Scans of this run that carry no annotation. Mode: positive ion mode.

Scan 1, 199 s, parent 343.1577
VERY STRONG (over 50%):
163.0749
MEDIUM (4 to 15%):
164.0787	105.0355	341.1871	320.9983	248.8823	217.0669	338.1929	217.9765	166.9058	243.0278	165.0907	166.9454	314.9098

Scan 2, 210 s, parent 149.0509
VERY STRONG (over 50%):
105.0341
STRONG (15 to 50%):
77.0391
MEDIUM (4 to 15%):
97.9907

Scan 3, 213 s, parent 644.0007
VERY STRONG (over 50%):
330.1620	602.0190	641.0080	334.1120	641.3606	450.0078	337.1005	587.3148	496.7834	159.1028	299.9403	85.0281	521.9996	313.0677

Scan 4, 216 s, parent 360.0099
VERY STRONG (over 50%):
163.0749
MEDIUM (4 to 15%):
105.0344	357.9954	282.0993	313.9383	314.8882	323.9887	276.1111	284.0606	149.0238	237.0947	271.9242	214.9697	279.0854

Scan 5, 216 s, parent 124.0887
VERY STRONG (over 50%):
124.0868
MEDIUM (4 to 15%):
97.0625	122.0209	84.9559

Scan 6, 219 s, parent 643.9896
VERY STRONG (over 50%):
622.0277	641.0092	392.9336	338.0890	602.0566	368.9936	566.9380	616.2687	433.9973	478.9824	279.0343	372.0907	466.2965
STRONG (15 to 50%):
375.1343

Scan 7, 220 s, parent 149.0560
VERY STRONG (over 50%):
149.0583
STRONG (15 to 50%):
105.0341
WEAK (up to 4%):
127.0461	77.1121	106.8771	130.0027	127.9823	91.8987	95.0465

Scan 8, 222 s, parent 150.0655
VERY STRONG (over 50%):
105.0318	150.0646
STRONG (15 to 50%):
122.0187	106.0893	132.1031	146.0307
MEDIUM (4 to 15%):
105.0714

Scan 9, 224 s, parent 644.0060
VERY STRONG (over 50%):
644.0089
MEDIUM (4 to 15%):
465.9381	580.7349	490.9185	500.4906	616.7758	173.0983	160.9863	302.0347	557.7132	369.1030	100.0364	302.9793	402.1189

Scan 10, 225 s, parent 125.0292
VERY STRONG (over 50%):
84.9560	97.0984	102.9693
STRONG (15 to 50%):
84.9810

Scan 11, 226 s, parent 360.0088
VERY STRONG (over 50%):
163.0740
STRONG (15 to 50%):
164.0583
MEDIUM (4 to 15%):
153.0867	165.0848	282.9653	307.9996	308.8988	257.1496	117.0600	358.0502	105.0331	266.0139	179.0681	349.0180

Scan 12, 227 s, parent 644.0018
VERY STRONG (over 50%):
644.0093
MEDIUM (4 to 15%):
641.5001	560.2743	337.0915	641.0089	538.4377	503.4307	563.5531	446.1743	159.1028	236.9720	365.1431	548.7934	295.0125

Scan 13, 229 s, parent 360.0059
VERY STRONG (over 50%):
163.0734
STRONG (15 to 50%):
291.0484
MEDIUM (4 to 15%):
276.1720	357.2800	120.0910	339.8681	341.3880	358.2302	100.9883	289.8398	228.9646	297.0368	143.0094	207.0323

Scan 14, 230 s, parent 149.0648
VERY STRONG (over 50%):
105.0326
MEDIUM (4 to 15%):
106.0419	121.0976	124.9964	128.0459	122.0190	139.0149	121.0552	109.0297

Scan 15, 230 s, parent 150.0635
VERY STRONG (over 50%):
150.0625	105.0340
MEDIUM (4 to 15%):
131.9956	118.0081	126.0282	95.0494	115.0033	128.0135	134.9619

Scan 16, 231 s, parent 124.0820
VERY STRONG (over 50%):
97.0622	120.9798

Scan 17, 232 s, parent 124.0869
VERY STRONG (over 50%):
124.0849
MEDIUM (4 to 15%):
83.0590	113.9598

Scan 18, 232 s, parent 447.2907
VERY STRONG (over 50%):
447.2928
MEDIUM (4 to 15%):
197.0086	267.9685	205.0345	307.0759	406.4976	132.9273	428.0275	173.0812	239.0527	445.2255	396.0165	285.0596	316.0252

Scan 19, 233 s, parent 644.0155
VERY STRONG (over 50%):
644.0124
MEDIUM (4 to 15%):
337.1014	149.0614	622.0181	411.1065	607.4669	110.0764	322.9336	422.9922	541.9810	513.4893	334.1074	385.1156	295.0575

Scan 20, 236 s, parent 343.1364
VERY STRONG (over 50%):
163.0750
STRONG (15 to 50%):
164.0789	105.0344
MEDIUM (4 to 15%):
106.0365	216.9470	163.0165	239.0119	196.0550	296.1636	95.0798	152.9529	261.1468	259.0733	341.2379

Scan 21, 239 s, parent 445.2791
VERY STRONG (over 50%):
445.2741
STRONG (15 to 50%):
443.3315
MEDIUM (4 to 15%):
396.3951	419.9921	163.0237	345.9888	205.0410	225.0592	267.9435	329.0423	197.0105	205.0630	396.9848	149.0578

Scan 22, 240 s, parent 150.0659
VERY STRONG (over 50%):
105.0360	150.0624
MEDIUM (4 to 15%):
128.0204	106.0357	105.0035	110.9722	139.0440	146.0324

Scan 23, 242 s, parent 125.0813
VERY STRONG (over 50%):
84.9606
STRONG (15 to 50%):
84.0443	112.9448

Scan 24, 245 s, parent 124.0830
VERY STRONG (over 50%):
124.0860
MEDIUM (4 to 15%):
84.9492	96.0448

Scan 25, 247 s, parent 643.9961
VERY STRONG (over 50%):
619.9878	237.0620	346.0131	625.0153	218.0190	280.9228	430.1340	623.0385	375.0974	145.9506	249.0441	542.1010	292.9287	380.8734

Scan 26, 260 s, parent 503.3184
VERY STRONG (over 50%):
503.3181
MEDIUM (4 to 15%):
234.9363	120.9103	333.0186	488.9478	337.1019	501.2556	363.9815	409.9956	203.0627	105.0319	252.9666	309.1442	215.0228

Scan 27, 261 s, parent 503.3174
VERY STRONG (over 50%):
503.3209
STRONG (15 to 50%):
152.0637
MEDIUM (4 to 15%):
373.2004	389.0878	233.1700	242.9986	439.7290	135.0035	370.1867	455.2536	476.0976	391.9767	160.1368	235.1148

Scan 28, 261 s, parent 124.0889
VERY STRONG (over 50%):
124.0869
MEDIUM (4 to 15%):
84.9589	78.0305	113.9728	107.0611

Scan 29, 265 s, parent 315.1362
VERY STRONG (over 50%):
149.0595
MEDIUM (4 to 15%):
150.0640	105.0335

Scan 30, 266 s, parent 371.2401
VERY STRONG (over 50%):
371.2377
STRONG (15 to 50%):
149.0565
MEDIUM (4 to 15%):
337.9419	246.9231	369.2047	331.0022	97.0668	149.9881	205.0234	329.7478	358.0051	140.0629	357.8826	338.0078

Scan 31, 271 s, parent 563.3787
VERY STRONG (over 50%):
563.3820
MEDIUM (4 to 15%):
541.6785	339.9620	337.1083	291.0355	416.2822	489.1119	381.2009	126.0981	544.5504	423.4377	443.1207	430.1603	258.0536

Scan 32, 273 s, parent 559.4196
VERY STRONG (over 50%):
541.3942	117.0895	233.1760
STRONG (15 to 50%):
337.1045	559.4277	550.2574	497.1248	465.0244	542.4191	515.8036	217.0706	291.2291	175.1112	187.1019

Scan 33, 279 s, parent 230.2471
VERY STRONG (over 50%):
230.2503
MEDIUM (4 to 15%):
203.9451	197.0163	116.0000	149.0667	208.0089	115.0730	198.0127	204.0991	207.0361	217.0236	203.0978	207.9645	211.9122

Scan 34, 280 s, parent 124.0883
VERY STRONG (over 50%):
124.0867
MEDIUM (4 to 15%):
105.0874	83.0621

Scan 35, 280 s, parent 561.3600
VERY STRONG (over 50%):
561.3600
MEDIUM (4 to 15%):
542.3939	221.9354	503.3347	233.1694	369.0186	507.9492	337.0967	443.2379	514.2388	239.1567	105.0345	513.0095	202.8528

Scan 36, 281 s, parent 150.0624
VERY STRONG (over 50%):
105.0363	150.0644
STRONG (15 to 50%):
92.0566	126.9721	113.9627	77.0397	106.0353	122.0185

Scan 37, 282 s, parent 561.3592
VERY STRONG (over 50%):
561.3596
MEDIUM (4 to 15%):
416.8661	300.1738	337.0768	201.0046	481.9432	429.9008	155.0105	347.2000	318.9699	366.9881	443.9801	105.0330	132.9684

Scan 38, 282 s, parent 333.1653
VERY STRONG (over 50%):
149.0588
STRONG (15 to 50%):
150.0631
MEDIUM (4 to 15%):
333.1683	105.0329	331.1336
WEAK (up to 4%):
215.0115	271.1668	228.9306	331.1786

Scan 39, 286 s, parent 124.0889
VERY STRONG (over 50%):
124.0869
MEDIUM (4 to 15%):
96.0854	108.0639
WEAK (up to 4%):
118.0368

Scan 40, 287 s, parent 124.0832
VERY STRONG (over 50%):
124.0860
MEDIUM (4 to 15%):
83.0592
WEAK (up to 4%):
120.9794

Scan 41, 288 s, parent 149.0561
VERY STRONG (over 50%):
149.0592
STRONG (15 to 50%):
105.0330
WEAK (up to 4%):
128.0184	77.0399	107.0177	131.9923	95.0513	131.0456	130.0866

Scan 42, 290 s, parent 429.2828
VERY STRONG (over 50%):
429.2809
MEDIUM (4 to 15%):
385.2937	413.2581	173.0932	215.1377	205.9349	232.9798	273.0084	379.1063	287.2309	178.9982	184.0310	197.0300	300.1926

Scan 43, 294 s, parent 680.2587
VERY STRONG (over 50%):
365.1367	337.1035
STRONG (15 to 50%):
366.1396	338.1038
MEDIUM (4 to 15%):
367.1379	368.1448
WEAK (up to 4%):
476.9972	426.1156	340.9361	393.9114	125.0313	426.8124	491.5833	591.3257

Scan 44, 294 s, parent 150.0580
VERY STRONG (over 50%):
105.0346
STRONG (15 to 50%):
132.0863	122.0202	106.0505
MEDIUM (4 to 15%):
108.9080

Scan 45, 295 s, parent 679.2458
VERY STRONG (over 50%):
365.1352
STRONG (15 to 50%):
337.1078	366.1382	338.1033
MEDIUM (4 to 15%):
486.2856	549.2538	367.1403	442.5131	121.0081	271.9135	214.9955	369.1655
WEAK (up to 4%):
530.0201	660.1025

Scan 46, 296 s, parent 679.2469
VERY STRONG (over 50%):
365.1339
STRONG (15 to 50%):
337.1044	366.1382
MEDIUM (4 to 15%):
338.1098	367.1389	201.9252	537.0168	609.5569	152.0660	618.3331	307.2393
WEAK (up to 4%):
149.0280	377.0574	483.8689

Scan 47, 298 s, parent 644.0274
VERY STRONG (over 50%):
337.1052	341.6918	627.5211	609.3005
STRONG (15 to 50%):
556.0260	452.9939	176.9591	558.4764	623.0426	219.1112	314.1785	378.0923	185.1004	203.1409

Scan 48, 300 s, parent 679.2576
VERY STRONG (over 50%):
365.1340	337.1075
STRONG (15 to 50%):
366.1361
MEDIUM (4 to 15%):
338.1100	367.1412	399.0746
WEAK (up to 4%):
420.4237	524.1415

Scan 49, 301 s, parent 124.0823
VERY STRONG (over 50%):
84.9614	110.0078
STRONG (15 to 50%):
99.9462

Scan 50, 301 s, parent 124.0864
VERY STRONG (over 50%):
124.0854
MEDIUM (4 to 15%):
90.9443	79.0568
WEAK (up to 4%):
84.0442

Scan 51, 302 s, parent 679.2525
VERY STRONG (over 50%):
365.1364	337.1028
STRONG (15 to 50%):
366.1422	338.1098
MEDIUM (4 to 15%):
367.1466	363.0978	294.3304	216.9362	411.1647	613.0605	167.0420	403.9801	576.7802	366.2325

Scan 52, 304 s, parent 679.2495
VERY STRONG (over 50%):
365.1340	337.1039
STRONG (15 to 50%):
366.1404
MEDIUM (4 to 15%):
367.1445	278.9400	542.0203	615.0656	338.1079	416.7719	117.0664	229.9504	552.3961	440.9433
WEAK (up to 4%):
183.0862

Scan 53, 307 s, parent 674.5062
VERY STRONG (over 50%):
365.1358	674.5140	337.1049
STRONG (15 to 50%):
657.4860	251.0485	500.0226	360.0820	466.0712	258.9558
MEDIUM (4 to 15%):
246.9066	575.5296	373.1950	100.0807	658.4507

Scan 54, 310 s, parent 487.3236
VERY STRONG (over 50%):
487.3250
MEDIUM (4 to 15%):
407.0559	313.2765	162.1096	339.1111	459.1597	473.1902	474.0316	149.0631	145.0472	197.9975	362.0125	408.1116	485.2605

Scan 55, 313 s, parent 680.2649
VERY STRONG (over 50%):
365.1370	337.1052
STRONG (15 to 50%):
366.1368
MEDIUM (4 to 15%):
243.1035	338.1021	279.1181	365.1014	172.9650	382.8661	677.8640	677.4194	367.1383	457.0055	460.9052

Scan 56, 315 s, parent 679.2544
VERY STRONG (over 50%):
365.1364	337.1057
STRONG (15 to 50%):
366.1415	338.1113	677.4484
MEDIUM (4 to 15%):
365.0770	367.1565	616.5292	537.4973	175.0989	464.8822	534.5357	562.9232	203.1770

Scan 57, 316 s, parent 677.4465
VERY STRONG (over 50%):
365.1328	337.1027
STRONG (15 to 50%):
677.4493
MEDIUM (4 to 15%):
338.1115	366.1355	639.8735	475.5582	210.9295	394.7815	646.6531	337.0647	365.0686	287.0528	674.3544

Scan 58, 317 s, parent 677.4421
VERY STRONG (over 50%):
365.1354	337.1065	677.4371
STRONG (15 to 50%):
366.1445	338.1057
MEDIUM (4 to 15%):
675.5004	184.0753	336.1064	633.0594	636.2354	466.8743	138.0536	667.8666	675.2625

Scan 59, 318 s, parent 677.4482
VERY STRONG (over 50%):
365.1360
STRONG (15 to 50%):
337.1059	366.1382	677.4493
MEDIUM (4 to 15%):
459.0392	247.0984	338.1082	407.0620	271.1602	300.6758	365.0549	583.9722	631.0827	611.1844

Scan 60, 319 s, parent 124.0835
VERY STRONG (over 50%):
124.0872
MEDIUM (4 to 15%):
84.0431	83.0602
WEAK (up to 4%):
84.9594	96.0463

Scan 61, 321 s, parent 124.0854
VERY STRONG (over 50%):
124.0864
WEAK (up to 4%):
81.0673	106.0667

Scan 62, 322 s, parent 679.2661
VERY STRONG (over 50%):
365.1353
STRONG (15 to 50%):
337.1027	366.1402
MEDIUM (4 to 15%):
367.1504	677.4446	338.1119	189.0336	291.8330	470.5493	391.0573
WEAK (up to 4%):
332.9034	391.0216	364.1797	594.2503

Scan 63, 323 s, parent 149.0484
VERY STRONG (over 50%):
105.0328
MEDIUM (4 to 15%):
106.0348

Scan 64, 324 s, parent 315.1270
VERY STRONG (over 50%):
149.0598
STRONG (15 to 50%):
150.0635
MEDIUM (4 to 15%):
105.0347	149.0308

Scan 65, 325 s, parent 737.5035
VERY STRONG (over 50%):
737.5034
WEAK (up to 4%):
117.0899	734.5308	156.9894	616.1910	124.9982	467.9061	496.8951	734.5638	184.0726	176.1376	242.8444	424.9306	564.3741

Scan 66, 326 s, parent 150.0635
VERY STRONG (over 50%):
105.0324	150.0633
STRONG (15 to 50%):
123.9585	89.0603
MEDIUM (4 to 15%):
140.9361	133.9713	95.0458

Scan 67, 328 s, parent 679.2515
VERY STRONG (over 50%):
365.1360
STRONG (15 to 50%):
337.1032	366.1420
MEDIUM (4 to 15%):
338.1107	367.1421	338.0594	186.0320	479.0845	338.9564	601.2192	615.0427
WEAK (up to 4%):
413.0980	141.9957	543.0554

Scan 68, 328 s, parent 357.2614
VERY STRONG (over 50%):
357.2636
STRONG (15 to 50%):
355.2829	163.0762
MEDIUM (4 to 15%):
345.2540	101.0610	177.0198	328.2102	202.0152	355.0304	153.0917	143.0773	355.2071	313.1137	316.1189

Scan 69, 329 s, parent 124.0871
VERY STRONG (over 50%):
124.0869
MEDIUM (4 to 15%):
78.9846

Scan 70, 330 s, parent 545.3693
VERY STRONG (over 50%):
545.3612
MEDIUM (4 to 15%):
233.0714	503.3207	80.9519	293.9867	461.2157	291.0594	82.9446	260.9768	497.5683	214.0274	157.1179	360.8939	451.0045

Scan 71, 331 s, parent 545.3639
VERY STRONG (over 50%):
545.3640
MEDIUM (4 to 15%):
203.1574	337.1101	425.2005	532.7582	272.0767	409.0150	261.0623	389.0886	339.2061	191.1142	338.0933	438.8825	543.8292

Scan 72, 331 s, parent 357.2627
VERY STRONG (over 50%):
357.2611
MEDIUM (4 to 15%):
355.2811	163.0735	105.0343	258.8029	276.9822	336.3977	308.9982	337.1281	259.9411	133.0291	317.1397	151.9284	314.0649

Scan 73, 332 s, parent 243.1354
VERY STRONG (over 50%):
243.1347
MEDIUM (4 to 15%):
195.0372	198.1210	123.1133	207.7787	203.0872	116.0022	199.0888	204.0210	241.2778	140.0751	115.9788	214.1278

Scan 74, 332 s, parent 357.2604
VERY STRONG (over 50%):
357.2618
STRONG (15 to 50%):
163.0734	355.2798
MEDIUM (4 to 15%):
105.0391	288.2639	121.0281	292.9490	338.2221	149.0602	337.0987	211.0417	295.1918	205.0143	189.0416

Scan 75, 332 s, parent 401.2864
VERY STRONG (over 50%):
401.2862	399.3072
MEDIUM (4 to 15%):
179.0154	226.9799	399.0823	377.9880	399.2018	97.9910	243.9426	386.7982	308.9328	175.0313	133.9674	325.9906

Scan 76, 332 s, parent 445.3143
VERY STRONG (over 50%):
445.3119
MEDIUM (4 to 15%):
443.3343	407.0680	135.1196	393.2317	265.9792	357.8849	401.2165	239.0976	266.9445	115.9946	283.2353	443.4193	268.9502

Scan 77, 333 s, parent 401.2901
VERY STRONG (over 50%):
401.2872
MEDIUM (4 to 15%):
399.3128	399.0678	105.0350	329.0250	259.0056	299.1507	312.2005	325.0885	396.9633	199.0724	221.0235	270.0987	399.2684

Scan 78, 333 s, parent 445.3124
VERY STRONG (over 50%):
445.3136
STRONG (15 to 50%):
443.3444
MEDIUM (4 to 15%):
163.9760	318.9165	416.7877	181.0543	272.0775	362.0580	407.0572	361.9678	280.0913	369.0113	129.0728	399.2373

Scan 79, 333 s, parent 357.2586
VERY STRONG (over 50%):
357.2592
STRONG (15 to 50%):
163.0728
MEDIUM (4 to 15%):
181.1065	355.2865	135.1184	217.0650	139.0860	314.0717	224.0837	333.9965	252.0228	301.1439	319.2048	210.1213

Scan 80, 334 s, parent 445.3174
VERY STRONG (over 50%):
445.3172
MEDIUM (4 to 15%):
438.6843	443.3363	387.8260	80.9519	175.0385	331.6773	425.4496	443.2501	282.0858	293.0205	377.4598	176.9022	185.0473

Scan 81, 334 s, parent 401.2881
VERY STRONG (over 50%):
401.2868
MEDIUM (4 to 15%):
399.0661	367.0085	377.0147	399.2867	307.9912	329.1725	391.0204	299.1453	289.0998	258.0681	310.0900	129.0876	182.0896

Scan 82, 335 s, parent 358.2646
VERY STRONG (over 50%):
163.0760
STRONG (15 to 50%):
105.0357	341.1508	292.0223	339.1840	356.3105	346.0147	172.9783	184.9955	162.0681	106.0421	116.0595	275.8966	356.2868

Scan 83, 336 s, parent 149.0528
VERY STRONG (over 50%):
105.0348
STRONG (15 to 50%):
106.0364
MEDIUM (4 to 15%):
134.0389

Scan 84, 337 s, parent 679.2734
VERY STRONG (over 50%):
365.1353	337.1042
STRONG (15 to 50%):
366.1404
MEDIUM (4 to 15%):
382.9411	261.9751	630.0458	366.0321	488.0094	338.1030	576.2195	344.9225	308.8397	416.9910	450.0311

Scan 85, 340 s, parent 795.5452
VERY STRONG (over 50%):
795.5497
MEDIUM (4 to 15%):
793.6060	709.9521	793.5153
WEAK (up to 4%):
287.0215	538.4883	688.8287	514.1213	655.2564	372.9417	792.5836	250.0352	296.0937	747.9674

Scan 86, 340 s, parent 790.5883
VERY STRONG (over 50%):
790.5811	168.0362
STRONG (15 to 50%):
697.7788	732.2925	117.0919	344.8956	423.2955	197.0139	319.9943	363.9703	407.9641	452.9270	524.3001	306.8741

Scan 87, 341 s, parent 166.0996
VERY STRONG (over 50%):
166.1016	124.0865
STRONG (15 to 50%):
84.9606
MEDIUM (4 to 15%):
162.0123	130.9997	143.9946	126.0745	163.0119	124.0609	125.0673	145.0149	148.0761	84.0442	150.1027

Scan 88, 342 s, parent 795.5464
VERY STRONG (over 50%):
795.5453
MEDIUM (4 to 15%):
792.5890
WEAK (up to 4%):
535.3725	791.5935	532.1545	478.0610	175.1343	549.5591	754.9874	765.0959	337.0998	772.0896	180.0516	649.9938

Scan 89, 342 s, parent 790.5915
VERY STRONG (over 50%):
790.5883	103.0467	676.9733	115.0755	692.0250	135.0016	175.1319	145.0476	400.0630	549.5099	744.9229	177.0206	215.0146	339.1090

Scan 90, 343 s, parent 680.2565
VERY STRONG (over 50%):
365.1361
STRONG (15 to 50%):
337.1058	338.1071
MEDIUM (4 to 15%):
366.1366	365.1016	184.0684	408.0768	377.7892	338.0766	400.9782	671.1591	578.2179	198.9694	263.0750

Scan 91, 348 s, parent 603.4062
VERY STRONG (over 50%):
603.4044
STRONG (15 to 50%):
341.3033	342.3082
MEDIUM (4 to 15%):
215.0458	415.2101	376.0748	248.1405	512.6771	172.0568	290.9427	337.0954	579.2068	369.7284	204.9738

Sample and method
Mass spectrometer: impact
Sample: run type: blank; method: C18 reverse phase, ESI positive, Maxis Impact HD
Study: Malawi Legume Study
